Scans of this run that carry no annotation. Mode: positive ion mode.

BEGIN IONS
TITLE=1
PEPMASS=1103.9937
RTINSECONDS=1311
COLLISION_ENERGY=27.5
232.5996 31
161.6967 30
158.9599 29
149.0314 23
144.3997 26
102.2989 24
91.9507 100
76.4239 25
END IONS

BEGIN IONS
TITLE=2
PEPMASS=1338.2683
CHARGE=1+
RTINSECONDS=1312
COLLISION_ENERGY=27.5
1242.8702 11
894.0498 13
779.2688 10
680.6348 100
675.1566 10
372.3616 10
371.3585 23
370.3571 29
369.3521 23
334.8693 11
312.2902 72
301.1390 11
190.9289 9
END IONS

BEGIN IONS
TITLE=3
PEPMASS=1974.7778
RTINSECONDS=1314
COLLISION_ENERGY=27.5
673.5916 60
372.3630 7
371.3592 34
370.3559 99
369.3525 100
305.2460 21
287.2738 5
259.2432 5
244.2147 6
243.2115 8
233.2268 5
215.1796 5
203.1803 6
189.1645 7
175.1488 8
162.1362 7
161.1331 16
149.1331 7
148.1207 5
147.1174 17
END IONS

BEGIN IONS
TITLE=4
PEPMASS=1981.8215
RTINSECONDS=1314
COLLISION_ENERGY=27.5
680.6357 27
673.5925 57
372.3641 7
371.3593 37
370.3559 100
369.3526 100
312.2900 6
305.2462 17
288.2780 4
287.2740 4
259.2423 4
257.2260 4
244.2149 4
243.2110 10
233.2264 4
229.1954 5
215.1801 5
189.1638 7
175.1487 9
162.1356 5
161.1330 16
149.1330 8
148.1203 7
147.1172 19
END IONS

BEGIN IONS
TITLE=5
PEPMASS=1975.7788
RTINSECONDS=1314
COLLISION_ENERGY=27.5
674.5958 23
673.5917 100
371.3585 10
370.3557 20
369.3524 47
305.2459 41
243.2120 4
161.1329 7
147.1172 7
END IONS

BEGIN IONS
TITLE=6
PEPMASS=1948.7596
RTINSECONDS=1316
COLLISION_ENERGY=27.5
673.5918 81
372.3634 6
371.3591 34
370.3558 91
369.3526 100
305.2458 27
287.2743 5
259.2428 5
257.2269 5
244.2148 6
243.2106 7
233.2269 5
215.1803 5
203.1804 5
189.1646 5
175.1486 8
162.1363 7
161.1331 17
149.1332 6
148.1208 5
147.1173 15
135.1173 12
END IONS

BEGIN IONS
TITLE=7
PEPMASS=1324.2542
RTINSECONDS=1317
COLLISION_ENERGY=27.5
673.5912 100
371.3599 6
370.3557 9
369.3523 16
305.2458 55
161.1331 4
147.1172 5
135.1171 4
END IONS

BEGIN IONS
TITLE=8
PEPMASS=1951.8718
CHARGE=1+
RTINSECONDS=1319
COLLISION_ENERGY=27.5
675.5990 8
674.5953 20
673.5919 19
370.3560 17
369.3528 100
306.2498 5
305.2459 10
243.2114 7
215.1801 4
175.1488 6
161.1330 12
149.1329 4
147.1173 11
135.1172 7
END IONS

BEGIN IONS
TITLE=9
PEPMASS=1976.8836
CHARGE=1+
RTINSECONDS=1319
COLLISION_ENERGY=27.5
675.5991 5
674.5934 17
673.5910 17
370.3557 17
369.3527 100
306.2499 4
305.2457 10
287.2750 4
259.2433 4
243.2116 5
233.2270 4
189.1646 5
175.1489 5
161.1330 11
147.1172 10
END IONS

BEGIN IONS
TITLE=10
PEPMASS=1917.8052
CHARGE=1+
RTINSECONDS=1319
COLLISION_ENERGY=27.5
370.3559 16
369.3528 100
243.2114 6
175.1487 5
161.1330 11
149.1329 4
147.1173 10
135.1173 7
END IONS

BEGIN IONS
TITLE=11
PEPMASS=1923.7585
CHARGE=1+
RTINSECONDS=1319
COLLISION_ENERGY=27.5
674.5950 27
673.5916 100
648.5807 6
647.5757 26
371.3586 6
370.3559 17
369.3527 26
305.2458 42
279.2302 13
161.1330 4
147.1171 4
END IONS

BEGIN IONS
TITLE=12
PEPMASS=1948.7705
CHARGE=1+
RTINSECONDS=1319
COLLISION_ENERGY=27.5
674.5950 28
673.5917 100
647.5770 4
371.3591 5
370.3560 10
369.3525 21
305.2458 39
END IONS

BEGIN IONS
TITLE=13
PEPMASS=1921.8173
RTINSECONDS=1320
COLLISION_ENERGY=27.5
371.3597 24
370.3560 79
369.3527 100
287.2744 4
259.2426 5
243.2114 8
233.2272 5
215.1799 5
203.1801 5
189.1645 5
175.1486 8
162.1363 5
161.1331 17
149.1330 7
147.1173 16
135.1173 10
END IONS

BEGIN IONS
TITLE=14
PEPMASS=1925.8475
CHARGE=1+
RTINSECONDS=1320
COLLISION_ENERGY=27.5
675.5997 16
674.5952 30
673.5916 24
648.5788 8
647.5773 7
370.3558 18
369.3526 100
306.2492 6
305.2457 16
279.2297 5
243.2109 7
175.1488 6
161.1330 11
149.1330 4
147.1173 11
135.1173 7
END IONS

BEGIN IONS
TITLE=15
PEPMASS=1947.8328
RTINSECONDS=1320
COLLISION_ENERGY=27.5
371.3596 20
370.3559 69
369.3527 100
259.2432 5
243.2113 6
233.2273 4
215.1801 5
203.1801 5
189.1643 4
175.1486 9
162.1365 4
161.1330 15
149.1332 6
147.1173 15
135.1173 12
END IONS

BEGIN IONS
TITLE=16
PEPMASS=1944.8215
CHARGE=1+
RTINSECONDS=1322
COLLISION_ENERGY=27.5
370.3560 15
369.3528 100
243.2116 6
233.2270 4
175.1487 5
161.1331 11
147.1173 10
135.1173 7
END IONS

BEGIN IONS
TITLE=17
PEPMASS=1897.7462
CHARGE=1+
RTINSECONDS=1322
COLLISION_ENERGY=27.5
688.6042 11
648.5796 26
647.5763 100
371.3602 4
370.3568 10
369.3521 15
279.2302 51
END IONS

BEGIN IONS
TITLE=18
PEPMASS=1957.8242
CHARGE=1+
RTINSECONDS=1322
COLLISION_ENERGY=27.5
1821.7040 7
1407.7228 6
804.1146 6
681.6408 34
680.6365 71
675.6098 11
674.5942 33
673.5909 47
647.5773 6
531.2181 5
434.6936 5
396.0123 5
383.3715 8
370.3574 9
369.3976 6
369.3528 100
313.2959 5
312.2910 20
305.2473 23
259.2454 5
243.2124 9
215.1811 5
203.1806 7
175.1486 9
161.1331 9
149.1329 10
147.1171 12
135.1175 7
END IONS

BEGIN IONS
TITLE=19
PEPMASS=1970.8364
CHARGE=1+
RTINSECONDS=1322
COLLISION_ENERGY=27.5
370.3575 17
369.3528 100
259.2435 4
243.2097 5
229.1964 5
189.1644 4
175.1490 4
161.1329 14
149.1331 5
147.1174 9
END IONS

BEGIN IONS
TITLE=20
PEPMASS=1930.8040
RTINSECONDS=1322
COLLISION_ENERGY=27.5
681.6409 20
680.6346 100
648.5829 9
647.5760 28
526.4217 5
371.3600 7
370.3565 15
369.3528 60
312.2903 37
302.8449 4
287.5809 5
279.2303 13
215.1806 5
175.1490 6
170.2007 4
161.1325 5
147.1170 7
135.1167 4
END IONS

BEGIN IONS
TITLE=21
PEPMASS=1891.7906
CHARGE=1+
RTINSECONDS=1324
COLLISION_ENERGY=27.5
370.3558 17
369.3527 100
243.2111 5
233.2274 4
175.1488 5
161.1331 11
149.1328 4
147.1173 11
135.1173 8
END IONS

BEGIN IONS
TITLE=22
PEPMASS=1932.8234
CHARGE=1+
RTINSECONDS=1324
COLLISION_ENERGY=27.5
681.6443 5
680.6337 7
383.3701 5
370.3562 17
369.3527 100
287.2746 5
243.2114 5
233.2276 4
215.1802 5
203.1806 4
175.1483 5
161.1331 12
149.1326 4
147.1175 10
135.1167 7
END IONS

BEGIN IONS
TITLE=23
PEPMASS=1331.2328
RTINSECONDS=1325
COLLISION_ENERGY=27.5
680.6328 76
673.5883 84
371.8573 24
369.3530 100
312.2901 40
222.2117 21
207.2540 23
107.0863 19
91.9540 47
END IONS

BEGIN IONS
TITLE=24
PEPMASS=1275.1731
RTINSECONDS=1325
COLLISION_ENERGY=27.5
675.8350 23
649.5861 34
648.5740 22
601.9998 21
370.3547 34
369.3517 45
279.2301 30
91.9536 100
91.9474 32
END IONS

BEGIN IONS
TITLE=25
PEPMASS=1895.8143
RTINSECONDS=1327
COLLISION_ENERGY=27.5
1823.0200 20
1546.3981 19
1477.9244 18
1454.3314 20
1395.6912 17
1238.7173 19
1061.1938 19
871.6816 20
723.5213 16
673.5948 23
395.2943 14
370.3563 62
369.3532 100
365.8224 14
173.1055 10
169.5043 12
169.4905 13
161.1329 11
149.1319 14
END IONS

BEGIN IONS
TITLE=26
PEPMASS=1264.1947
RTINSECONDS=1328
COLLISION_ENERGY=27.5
867.1185 17
369.3510 77
341.1351 19
211.8789 16
179.8510 14
112.0027 14
109.9492 14
98.1089 15
91.9532 100
90.8875 15
END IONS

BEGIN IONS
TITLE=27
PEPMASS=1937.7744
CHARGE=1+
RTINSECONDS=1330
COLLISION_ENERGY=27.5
1211.0327 39
861.6806 57
673.5967 100
530.1034 37
455.4852 31
370.3567 42
369.3542 46
305.2484 34
284.1187 29
263.9917 27
143.7185 20
END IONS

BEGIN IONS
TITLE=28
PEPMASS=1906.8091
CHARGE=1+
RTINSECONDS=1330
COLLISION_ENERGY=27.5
1140.8796 56
1055.8867 54
937.6602 49
619.0107 50
512.7277 49
435.5041 42
370.3581 49
369.3512 100
194.9079 35
175.1500 33
171.7016 34
155.2308 32
END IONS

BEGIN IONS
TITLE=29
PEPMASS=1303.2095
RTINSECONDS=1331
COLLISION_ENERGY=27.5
977.7405 27
711.2915 25
676.6072 31
650.2206 26
559.1503 30
369.3513 100
161.1336 32
135.1173 32
91.9523 98
END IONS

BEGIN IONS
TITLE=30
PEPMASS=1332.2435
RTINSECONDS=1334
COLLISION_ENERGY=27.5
901.8407 42
475.7191 32
442.9210 43
369.3529 100
333.1156 32
306.9698 35
196.0972 34
161.1329 62
96.0295 28
91.9546 47
91.9486 74
END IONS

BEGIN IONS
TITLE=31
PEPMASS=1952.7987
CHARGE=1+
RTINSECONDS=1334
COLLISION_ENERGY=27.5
1780.1061 72
1180.6296 61
1043.8198 68
675.5986 79
674.5918 65
673.5975 100
592.3384 52
431.1327 59
369.3513 66
END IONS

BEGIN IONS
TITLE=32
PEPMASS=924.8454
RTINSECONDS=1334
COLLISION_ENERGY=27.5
924.8485 100
208.0471 12
95.0861 17
91.9533 33
85.1014 12
END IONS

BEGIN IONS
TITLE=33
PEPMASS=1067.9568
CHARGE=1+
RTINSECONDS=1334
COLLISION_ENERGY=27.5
952.5955 45
851.4144 52
500.6521 43
392.8170 48
184.0741 50
178.1674 45
138.8776 43
91.9543 100
91.9484 93
END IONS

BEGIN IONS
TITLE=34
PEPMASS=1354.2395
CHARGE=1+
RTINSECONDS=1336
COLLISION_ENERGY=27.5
702.6229 97
701.6248 100
478.6948 13
447.7850 14
437.2769 12
369.3524 16
350.0390 13
333.2770 91
END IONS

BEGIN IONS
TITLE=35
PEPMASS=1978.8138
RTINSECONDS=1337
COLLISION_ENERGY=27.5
673.5927 5
371.3590 10
370.3559 58
369.3528 100
259.2423 4
243.2116 8
215.1808 5
189.1648 5
175.1486 8
162.1361 4
161.1331 14
149.1333 6
147.1173 14
END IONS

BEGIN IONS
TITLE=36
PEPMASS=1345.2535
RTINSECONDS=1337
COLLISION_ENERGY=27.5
602.1498 14
587.3891 14
369.3512 100
353.1786 12
204.8366 13
147.1174 24
END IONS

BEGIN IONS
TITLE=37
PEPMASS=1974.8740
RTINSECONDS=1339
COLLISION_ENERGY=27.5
370.3556 19
369.3529 100
273.2581 4
259.2440 5
243.2113 8
233.2265 4
215.1793 6
189.1636 5
175.1480 5
161.1329 12
149.1326 5
147.1174 10
END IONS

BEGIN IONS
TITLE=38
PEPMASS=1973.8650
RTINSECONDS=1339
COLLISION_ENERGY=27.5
1686.6561 7
1076.5265 6
370.3565 12
369.3523 100
267.9166 5
243.2107 6
175.1487 7
161.1328 14
147.1166 9
END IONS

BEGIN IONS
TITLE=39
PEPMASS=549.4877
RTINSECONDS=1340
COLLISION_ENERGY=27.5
528.5238 35
306.1750 32
111.1174 29
97.1018 36
95.0855 39
93.0370 100
91.9550 45
91.9490 52
81.0702 35
75.0264 64
69.0702 42
57.0702 47
END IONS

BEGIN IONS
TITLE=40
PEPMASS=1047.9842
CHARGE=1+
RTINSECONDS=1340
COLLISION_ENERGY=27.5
1040.7905 55
942.6689 56
670.0098 44
495.0568 52
369.3517 52
268.0494 50
220.0748 40
194.0144 49
167.0039 39
109.1014 55
91.9518 100
END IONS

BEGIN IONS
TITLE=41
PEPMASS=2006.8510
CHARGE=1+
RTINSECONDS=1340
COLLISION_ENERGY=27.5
1984.1057 22
1430.5123 22
742.4128 19
702.6304 23
701.6255 100
675.6034 32
417.9334 17
369.3532 22
333.2773 35
195.9256 13
171.1224 10
159.8056 12
147.1160 11
END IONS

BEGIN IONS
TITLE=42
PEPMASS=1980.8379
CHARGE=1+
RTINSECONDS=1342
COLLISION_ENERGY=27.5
716.6364 7
676.6113 27
675.6069 100
674.5975 6
673.5929 6
370.3564 7
369.3527 20
308.2647 5
307.2616 47
147.1169 4
END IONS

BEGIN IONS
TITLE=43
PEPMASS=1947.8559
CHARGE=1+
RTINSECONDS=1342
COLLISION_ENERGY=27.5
1342.2195 11
1031.1021 10
929.7432 12
689.5933 9
370.3561 13
369.3521 100
257.1037 8
215.1790 8
170.1827 6
161.1322 10
147.1171 11
135.1171 7
END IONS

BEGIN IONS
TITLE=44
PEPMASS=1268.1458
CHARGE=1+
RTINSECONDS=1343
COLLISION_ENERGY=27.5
576.3120 15
389.3752 14
372.7035 16
91.9510 100
END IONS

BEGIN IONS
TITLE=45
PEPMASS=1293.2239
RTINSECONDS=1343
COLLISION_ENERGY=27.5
1208.9570 14
551.8580 15
480.2932 14
378.4655 14
369.3524 100
258.8399 12
183.9489 12
144.1066 13
135.1169 18
91.9542 82
91.9478 44
END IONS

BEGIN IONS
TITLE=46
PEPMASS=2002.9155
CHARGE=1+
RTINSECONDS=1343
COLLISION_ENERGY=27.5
1548.9003 25
1424.3452 26
1224.0760 34
792.5817 22
696.5815 34
663.0035 21
369.3518 100
362.7625 18
211.3466 16
180.0160 15
149.1313 15
148.9240 13
146.4286 14
140.1965 15
END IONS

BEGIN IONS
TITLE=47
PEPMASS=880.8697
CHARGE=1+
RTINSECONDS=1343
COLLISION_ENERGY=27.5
878.9856 47
704.8773 49
689.3289 55
573.4133 44
438.0129 54
336.2759 43
91.9545 79
91.9486 100
71.0861 85
END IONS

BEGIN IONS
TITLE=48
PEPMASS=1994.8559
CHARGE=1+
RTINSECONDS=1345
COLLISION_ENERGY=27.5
1803.7733 57
1518.6494 56
1306.2952 55
675.6101 100
492.7676 43
470.1134 43
411.4986 39
285.6963 39
279.5098 41
271.7960 40
251.5630 39
219.7128 35
END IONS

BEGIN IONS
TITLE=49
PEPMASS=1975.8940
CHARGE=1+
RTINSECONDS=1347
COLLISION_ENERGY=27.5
841.2825 22
777.1947 23
737.0978 23
526.9280 22
369.3533 100
261.2603 19
147.1170 12
END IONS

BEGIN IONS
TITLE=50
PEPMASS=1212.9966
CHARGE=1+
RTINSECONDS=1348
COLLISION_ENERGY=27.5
1162.4293 52
930.1343 52
369.3534 69
261.2261 43
197.0820 85
161.1330 49
91.9539 100
END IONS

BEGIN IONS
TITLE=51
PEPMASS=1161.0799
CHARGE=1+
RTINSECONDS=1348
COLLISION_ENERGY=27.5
779.9944 58
535.7431 57
404.2162 51
336.2458 48
150.9179 41
91.9505 100
END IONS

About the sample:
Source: Mus musculus
MS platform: Thermo Q Exactive Orbitrap
Medium: linoleic acid-enriched diet
Material: blood plasma
Treatment: vehicle
Sample: sample source: Plasma; diet: LA
Title: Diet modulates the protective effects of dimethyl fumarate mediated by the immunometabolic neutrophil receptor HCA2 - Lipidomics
